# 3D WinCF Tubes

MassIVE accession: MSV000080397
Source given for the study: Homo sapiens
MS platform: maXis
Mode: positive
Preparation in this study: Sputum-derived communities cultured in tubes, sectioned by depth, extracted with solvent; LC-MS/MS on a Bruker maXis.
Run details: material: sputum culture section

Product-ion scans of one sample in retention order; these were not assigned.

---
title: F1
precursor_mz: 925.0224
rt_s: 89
x: [116.8885, 138.9102, 143.0642, 536.8492, 565.9568, 648.6730, 705.2880, 721.4875, 909.3681, 920.9292, 921.9102, 922.0114, 922.5139, 923.0159]
intensity: [67, 63, 42, 75, 46, 58, 50, 44, 49, 55, 53, 999, 51, 292]

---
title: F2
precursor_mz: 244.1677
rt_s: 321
x: [48.0289, 130.0598, 136.9349, 148.9687, 159.0652, 160.0717, 161.0724, 162.0605, 168.0839, 172.0725, 173.0779, 184.0738, 185.0788, 244.1666]
intensity: [144, 189, 183, 133, 999, 217, 183, 142, 170, 353, 199, 716, 269, 626]

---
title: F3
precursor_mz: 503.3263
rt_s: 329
x: [104.0035, 186.9724, 243.7949, 244.1655, 245.1692, 260.1646, 261.1690, 264.8862, 332.1741, 340.0190, 367.0385, 374.9799, 378.2630, 441.9765]
intensity: [127, 111, 139, 999, 178, 645, 188, 127, 119, 115, 166, 133, 125, 113]

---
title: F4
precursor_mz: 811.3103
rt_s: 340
x: [125.0343, 184.0717, 185.0720, 214.1156, 258.8036, 278.2948, 353.3478, 409.1602, 425.1342, 426.1366, 427.1268, 501.0657, 555.0066, 717.0694]
intensity: [144, 170, 111, 102, 102, 112, 111, 111, 999, 290, 130, 107, 97, 104]

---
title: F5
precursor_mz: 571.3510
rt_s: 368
x: [155.1138, 156.0908, 198.8578, 286.1774, 287.1850, 288.1834, 311.2732, 313.0997, 363.0542, 437.1944, 438.2399, 454.2772, 529.0161, 541.3409]
intensity: [72, 59, 71, 999, 195, 117, 57, 64, 58, 368, 62, 62, 60, 63]

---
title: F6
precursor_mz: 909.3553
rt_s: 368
x: [387.8459, 416.2268, 434.6848, 437.1923, 438.1963, 439.2037, 440.2022, 490.1371, 491.1366, 492.1310, 495.1415, 496.1460, 497.1506, 499.1655]
intensity: [53, 46, 58, 999, 147, 96, 41, 53, 125, 55, 116, 59, 48, 130]

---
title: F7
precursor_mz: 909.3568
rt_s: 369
x: [207.9944, 298.1087, 437.1946, 437.2755, 438.1945, 439.1921, 440.2191, 440.4777, 441.2064, 490.1466, 492.6859, 495.1508, 499.2114, 500.1713]
intensity: [117, 95, 999, 114, 653, 119, 95, 103, 105, 124, 96, 203, 103, 141]

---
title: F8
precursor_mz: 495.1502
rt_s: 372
x: [116.9811, 132.0750, 145.0042, 176.0723, 184.0707, 220.8641, 255.0498, 309.0013, 316.8502, 363.0279, 367.1225, 437.1910, 438.1971, 439.1964]
intensity: [131, 141, 106, 135, 245, 125, 106, 135, 114, 112, 133, 999, 137, 102]

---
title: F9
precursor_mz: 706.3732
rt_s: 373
x: [184.0744, 220.2119, 281.8680, 288.9283, 415.2616, 416.2124, 437.1898, 438.1951, 439.2012, 526.7240, 537.0855, 544.1899, 550.7825, 563.5347]
intensity: [101, 89, 87, 90, 82, 107, 999, 254, 115, 87, 98, 82, 84, 121]

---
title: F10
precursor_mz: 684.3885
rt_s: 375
x: [168.0805, 171.0029, 185.0773, 205.8911, 234.1886, 270.1834, 271.1896, 272.1992, 272.2392, 273.1991, 435.9419, 437.1878, 496.8648, 511.1683]
intensity: [75, 72, 77, 74, 81, 999, 229, 146, 68, 151, 72, 80, 72, 68]

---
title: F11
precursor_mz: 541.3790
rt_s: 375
x: [270.1829, 270.2275, 271.1874, 272.1983, 273.2011]
intensity: [999, 54, 260, 828, 159]

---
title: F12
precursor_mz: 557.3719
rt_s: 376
x: [270.1842, 271.1859, 272.1987, 273.2034, 284.2018, 288.1942, 289.1983, 290.1966]
intensity: [999, 227, 643, 94, 76, 948, 280, 79]

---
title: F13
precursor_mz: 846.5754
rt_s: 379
x: [125.0676, 184.0707, 270.1815, 272.1984, 272.2327, 273.2081, 288.1949, 289.1950, 294.1815, 397.2912, 421.9234, 430.8226, 437.1859, 694.9744]
intensity: [155, 388, 199, 354, 168, 117, 999, 239, 130, 119, 126, 130, 132, 140]

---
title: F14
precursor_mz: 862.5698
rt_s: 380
x: [111.8986, 120.9861, 188.0231, 288.1939, 289.1995, 317.0694, 412.8298, 482.9952, 603.5287, 605.5529, 606.5345, 628.0561, 808.0565, 860.5436]
intensity: [140, 118, 122, 999, 204, 129, 116, 122, 161, 122, 133, 146, 118, 127]

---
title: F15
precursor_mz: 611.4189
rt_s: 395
x: [116.9961, 162.0580, 207.9727, 216.0979, 277.9464, 282.8798, 296.1926, 297.1959, 298.2155, 299.2173, 314.2082, 315.2111, 398.9171, 498.2618]
intensity: [137, 155, 146, 199, 157, 175, 241, 146, 999, 416, 990, 379, 182, 162]

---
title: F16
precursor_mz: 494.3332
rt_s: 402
x: [111.0444, 123.1188, 124.9964, 125.0942, 149.0926, 172.9999, 184.0711, 212.2230, 256.8276, 313.2793, 357.1507, 381.2423, 447.2375, 478.3313]
intensity: [137, 115, 117, 97, 92, 92, 999, 105, 112, 135, 95, 95, 102, 92]

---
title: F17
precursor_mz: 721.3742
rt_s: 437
x: [108.0523, 184.0705, 221.1476, 291.2328, 525.2283, 526.2285, 527.2338, 577.5120, 578.5182, 579.5276, 605.5532, 705.4724, 706.4803, 721.3794]
intensity: [113, 311, 111, 109, 999, 342, 192, 260, 239, 113, 168, 132, 108, 328]

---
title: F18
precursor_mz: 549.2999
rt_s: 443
x: [89.0556, 93.0712, 116.9904, 127.1437, 133.0777, 215.0795, 215.0990, 233.1094, 247.2084, 255.1706, 291.2261, 379.1690, 380.1740, 549.3013]
intensity: [63, 55, 74, 55, 63, 57, 87, 191, 116, 74, 61, 999, 279, 74]

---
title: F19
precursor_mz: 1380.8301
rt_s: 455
x: [189.1449, 293.1209, 294.1206, 369.3031, 387.3073, 388.3089, 389.3108, 697.4474, 701.4075, 701.4995, 702.4133, 703.4119]
intensity: [42, 62, 58, 56, 116, 97, 48, 64, 999, 42, 453, 150]

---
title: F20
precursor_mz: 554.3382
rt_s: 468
x: [127.0337, 169.0473, 187.0576, 211.1289, 212.1299, 357.1862, 358.1933, 370.3284, 378.0152, 407.2740, 408.2796, 409.2779, 534.9808, 554.3366]
intensity: [102, 208, 130, 999, 166, 789, 220, 101, 105, 948, 216, 104, 102, 621]

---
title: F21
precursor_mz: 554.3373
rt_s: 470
x: [77.9138, 169.0438, 211.1297, 212.1335, 327.2234, 357.1876, 358.1919, 369.3425, 407.2747, 408.2780, 409.2756, 488.4406, 525.3046, 554.3326]
intensity: [172, 192, 777, 220, 158, 999, 206, 190, 705, 202, 206, 158, 144, 644]

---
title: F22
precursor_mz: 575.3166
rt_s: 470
x: [97.0951, 104.9930, 216.1210, 233.1083, 260.1654, 274.2102, 276.1658, 288.1936, 376.2740, 379.1683, 379.2236, 380.1703, 381.1723, 575.3102]
intensity: [83, 98, 72, 121, 83, 79, 75, 79, 74, 999, 74, 147, 95, 156]

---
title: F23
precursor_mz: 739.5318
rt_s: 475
x: [164.0097, 184.0704, 185.0737, 186.0787, 314.1836, 340.2495, 364.3540, 380.9932, 381.2596, 382.2615, 383.2701, 402.9208, 641.0249, 737.4154]
intensity: [52, 328, 96, 82, 48, 45, 49, 56, 999, 181, 87, 52, 51, 47]

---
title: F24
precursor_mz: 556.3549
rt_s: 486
x: [187.0638, 211.1295, 239.1599, 240.1703, 268.1670, 274.1476, 357.1855, 369.3323, 385.2151, 409.2902, 410.2937, 512.1834, 553.4373, 556.3536]
intensity: [215, 932, 332, 202, 202, 181, 446, 303, 289, 999, 226, 191, 191, 555]

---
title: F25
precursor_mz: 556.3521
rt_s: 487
x: [169.0413, 184.0676, 187.0578, 211.1290, 212.1362, 239.1573, 357.1864, 358.1899, 359.1967, 370.3424, 385.2190, 409.2907, 410.2940, 556.3517]
intensity: [163, 108, 103, 679, 146, 296, 453, 108, 120, 98, 278, 830, 202, 999]

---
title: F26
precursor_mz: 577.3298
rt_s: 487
x: [104.9910, 118.0973, 149.0159, 233.1107, 242.2822, 275.2284, 289.1904, 379.1671, 380.1731, 393.1841, 407.1967, 408.2056, 428.1973, 577.3337]
intensity: [99, 119, 102, 218, 93, 86, 88, 999, 456, 102, 494, 140, 112, 187]

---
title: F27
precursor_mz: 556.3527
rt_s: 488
x: [86.0935, 187.0547, 211.1272, 212.1323, 215.1218, 239.1617, 240.1551, 286.1725, 357.1866, 358.1909, 385.2203, 409.2906, 410.2921, 556.3526]
intensity: [101, 316, 834, 110, 79, 239, 128, 83, 693, 111, 212, 999, 270, 766]

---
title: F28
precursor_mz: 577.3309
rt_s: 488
x: [95.0841, 149.0140, 175.1294, 208.0701, 215.0995, 233.1104, 261.1383, 264.2684, 379.1679, 380.1678, 407.2029, 417.2480, 439.4431, 577.3350]
intensity: [80, 88, 72, 95, 107, 147, 96, 71, 999, 252, 320, 75, 94, 140]

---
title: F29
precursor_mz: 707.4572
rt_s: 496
x: [85.0287, 129.0523, 147.0634, 153.0508, 163.1459, 181.1567, 184.0716, 199.1676, 200.1699, 217.1778, 239.0879, 257.0995, 275.1121, 293.1230]
intensity: [180, 420, 311, 233, 235, 999, 648, 701, 317, 466, 563, 284, 223, 684]

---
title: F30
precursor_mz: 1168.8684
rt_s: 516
x: [184.0695, 340.2862, 721.4713, 723.4932, 769.6389, 780.5471, 781.5503, 782.5631, 783.5679, 783.6794, 784.5679, 809.5748, 810.6016, 811.6044]
intensity: [113, 79, 155, 77, 85, 551, 234, 999, 540, 77, 242, 101, 122, 111]

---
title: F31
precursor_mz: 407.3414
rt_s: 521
x: [93.0652, 95.0801, 108.0873, 109.1003, 119.1062, 124.9983, 125.9983, 162.1032, 173.1355, 182.0817, 183.0836, 184.0715, 262.0462, 407.3393]
intensity: [81, 69, 63, 65, 77, 68, 73, 71, 68, 121, 72, 104, 138, 999]

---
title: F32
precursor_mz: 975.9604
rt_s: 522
x: [337.0985, 337.2289, 337.2820, 338.3306, 339.2477, 340.2604, 637.3021, 638.3054, 639.3223, 654.3273, 655.3247, 659.2857, 660.2825, 718.2386]
intensity: [282, 186, 134, 125, 257, 148, 999, 288, 171, 380, 226, 523, 175, 201]

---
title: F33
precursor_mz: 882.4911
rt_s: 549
x: [146.9815, 162.0747, 184.0680, 207.9928, 267.9980, 283.0173, 305.9792, 306.9794, 603.5334, 604.5345, 605.5494, 606.5550, 756.5457, 882.4888]
intensity: [208, 204, 523, 196, 202, 238, 999, 181, 572, 259, 249, 266, 198, 500]

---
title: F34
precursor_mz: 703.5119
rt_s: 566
x: [142.1504, 184.0697, 252.1467, 321.2816, 336.2102, 339.2814, 420.2750, 447.3339, 561.4927, 562.4847, 562.5175, 563.5370, 564.6246, 700.5190]
intensity: [141, 999, 136, 161, 156, 273, 181, 148, 250, 190, 141, 322, 148, 159]

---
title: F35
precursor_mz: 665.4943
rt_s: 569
x: [70.0724, 87.0405, 125.0919, 155.0988, 188.1022, 250.2152, 263.1967, 301.2332, 495.2641, 496.2622, 551.3160, 552.3226, 663.4344, 665.4941]
intensity: [155, 172, 238, 189, 182, 162, 189, 155, 285, 157, 211, 206, 187, 999]

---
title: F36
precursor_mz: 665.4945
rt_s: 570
x: [186.0710, 263.2484, 283.2811, 343.1678, 353.2240, 353.2502, 383.7264, 410.2730, 438.4396, 495.2621, 608.3909, 616.5956, 663.5986, 665.4958]
intensity: [179, 105, 136, 107, 138, 118, 116, 138, 105, 129, 131, 112, 107, 999]

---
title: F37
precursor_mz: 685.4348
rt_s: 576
x: [109.0964, 115.0775, 117.0908, 147.1136, 162.9653, 184.0694, 295.1507, 335.2852, 339.2928, 371.2401, 554.3368, 609.3920, 622.4694, 685.4344]
intensity: [122, 155, 161, 124, 136, 223, 160, 130, 273, 128, 132, 150, 132, 999]

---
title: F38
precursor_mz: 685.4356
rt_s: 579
x: [86.0991, 119.0852, 175.1428, 204.9223, 206.1050, 229.1386, 264.2332, 339.2892, 346.1426, 493.3945, 553.3297, 615.4907, 643.4797, 685.4347]
intensity: [144, 167, 126, 135, 133, 182, 129, 165, 137, 146, 186, 146, 133, 999]

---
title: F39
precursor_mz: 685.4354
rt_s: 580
x: [113.0984, 154.8391, 157.1183, 177.1120, 181.0802, 205.1017, 233.1645, 309.1738, 341.1676, 547.4699, 553.3277, 600.6085, 682.4431, 685.4345]
intensity: [117, 117, 125, 140, 115, 125, 125, 129, 150, 169, 123, 119, 119, 999]

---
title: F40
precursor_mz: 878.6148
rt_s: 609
x: [166.1299, 264.2646, 305.9758, 322.0153, 341.3107, 507.5025, 518.4955, 519.4960, 536.4998, 537.5115, 578.5267, 603.5343, 698.5582, 757.5513]
intensity: [190, 376, 581, 343, 205, 212, 304, 262, 999, 238, 210, 533, 282, 284]

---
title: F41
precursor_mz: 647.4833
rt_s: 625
x: [104.0076, 109.0985, 131.9015, 141.0152, 252.2658, 264.2641, 265.2744, 333.2499, 336.2047, 339.2867, 397.2913, 618.5031, 645.4684, 647.4821]
intensity: [143, 130, 127, 127, 270, 955, 184, 145, 130, 132, 134, 134, 428, 999]

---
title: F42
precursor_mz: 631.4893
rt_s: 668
x: [86.0640, 138.8561, 176.1358, 234.1762, 243.2116, 314.2644, 339.2825, 346.8306, 375.2531, 536.2417, 561.4355, 613.4738, 629.4742, 631.4863]
intensity: [146, 146, 172, 177, 169, 164, 141, 146, 222, 146, 149, 151, 267, 999]

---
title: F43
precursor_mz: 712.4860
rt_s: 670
x: [50.0178, 120.9629, 121.0996, 156.0979, 164.0059, 549.4813, 550.4853, 571.4689, 575.4990, 641.5006, 643.5032, 644.6132, 669.0212, 712.4938]
intensity: [80, 78, 89, 84, 97, 145, 86, 164, 999, 142, 104, 89, 79, 156]

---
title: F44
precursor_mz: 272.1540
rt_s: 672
x: [45.0417, 108.0794, 146.0559, 147.0695, 148.0867, 172.0853, 175.0595, 186.0553, 188.0699, 189.1128, 200.1031, 214.1157, 230.1404, 257.2742]
intensity: [157, 138, 295, 138, 201, 132, 999, 264, 136, 161, 132, 145, 203, 134]

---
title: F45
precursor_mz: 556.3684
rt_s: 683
x: [89.0571, 123.1187, 132.8736, 133.0854, 135.0064, 158.9652, 215.1319, 243.1530, 288.1672, 326.9616, 335.2924, 444.9576, 494.1034, 554.5591]
intensity: [960, 786, 592, 999, 582, 601, 737, 601, 592, 630, 669, 630, 582, 582]

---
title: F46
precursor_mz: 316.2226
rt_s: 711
x: [81.0741, 104.0522, 119.0782, 146.0580, 162.0960, 174.0518, 175.0608, 176.0620, 188.0683, 200.0669, 202.0863, 213.1062, 314.2126, 316.2263]
intensity: [168, 168, 196, 493, 158, 295, 999, 455, 992, 196, 263, 240, 597, 441]

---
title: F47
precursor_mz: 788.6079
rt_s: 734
x: [87.0384, 101.0682, 183.9801, 184.0703, 185.0759, 197.2233, 311.1493, 326.2273, 603.5204, 650.5815, 734.4871, 784.5861, 785.6246, 788.6111]
intensity: [62, 60, 72, 999, 65, 62, 67, 61, 86, 66, 78, 68, 68, 138]

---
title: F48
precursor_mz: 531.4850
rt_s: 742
x: [90.9710, 143.0858, 158.9682, 184.8824, 200.9433, 233.0701, 252.2634, 254.1297, 258.1448, 261.1605, 279.2303, 283.2643, 330.9309, 531.4827]
intensity: [126, 140, 121, 155, 121, 126, 128, 144, 146, 151, 123, 160, 135, 999]

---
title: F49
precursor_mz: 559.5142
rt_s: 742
x: [87.0220, 135.0016, 144.9873, 162.9956, 211.9970, 228.9579, 235.1720, 278.2479, 283.2844, 315.7397, 497.0237, 502.7707, 556.5698, 559.5115]
intensity: [131, 160, 134, 162, 134, 122, 127, 131, 138, 124, 131, 171, 145, 999]

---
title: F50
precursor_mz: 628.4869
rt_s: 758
x: [89.0571, 201.1576, 230.1448, 299.1840, 337.2609, 355.2821, 463.0347, 471.9880, 559.9344, 560.4991, 560.5725, 561.5067, 562.5099, 575.4796]
intensity: [69, 68, 66, 61, 59, 141, 64, 61, 90, 999, 61, 464, 61, 56]

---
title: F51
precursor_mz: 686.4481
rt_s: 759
x: [79.0534, 95.0570, 177.1135, 316.9280, 326.1604, 333.1808, 365.2508, 537.9744, 543.7674, 560.4980, 561.4979, 562.5107, 673.6224, 686.4485]
intensity: [110, 125, 118, 105, 105, 165, 125, 130, 107, 999, 470, 158, 110, 129]

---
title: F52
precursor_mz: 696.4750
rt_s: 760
x: [87.0411, 160.0274, 203.1236, 244.1618, 411.1278, 422.2546, 560.5015, 560.5967, 561.5014, 561.5680, 562.5079, 639.4924, 693.6004, 694.6328]
intensity: [72, 78, 69, 71, 87, 77, 999, 69, 301, 71, 197, 66, 87, 143]

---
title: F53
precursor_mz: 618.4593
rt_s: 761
x: [87.0427, 117.0911, 121.0609, 133.0871, 151.0046, 377.2249, 387.2483, 507.5219, 540.5519, 560.5002, 561.5027, 573.3515, 615.5780, 616.5929]
intensity: [110, 113, 147, 111, 136, 108, 110, 101, 99, 999, 375, 106, 225, 156]

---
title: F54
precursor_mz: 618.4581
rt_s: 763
x: [80.9448, 115.0764, 117.0928, 177.1162, 198.8747, 273.1254, 283.2578, 297.7861, 560.5011, 560.6260, 561.5009, 562.5099, 615.5859, 616.5733]
intensity: [116, 82, 72, 72, 71, 72, 92, 75, 999, 71, 525, 82, 177, 146]

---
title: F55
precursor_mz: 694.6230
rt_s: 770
x: [87.0462, 154.1328, 203.1313, 309.2742, 309.3022, 414.1402, 550.4945, 551.5030, 560.5026, 561.5015, 561.5503, 561.6487, 692.4959, 694.6274]
intensity: [146, 127, 127, 164, 132, 136, 121, 132, 999, 347, 119, 115, 117, 567]

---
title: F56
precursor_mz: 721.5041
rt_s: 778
x: [87.0405, 184.0740, 243.9395, 265.2490, 311.2554, 482.0474, 561.5239, 576.5104, 577.5104, 605.5556, 607.3808, 607.5605, 634.8145, 685.4367]
intensity: [93, 239, 102, 82, 86, 83, 146, 111, 174, 192, 91, 112, 90, 999]
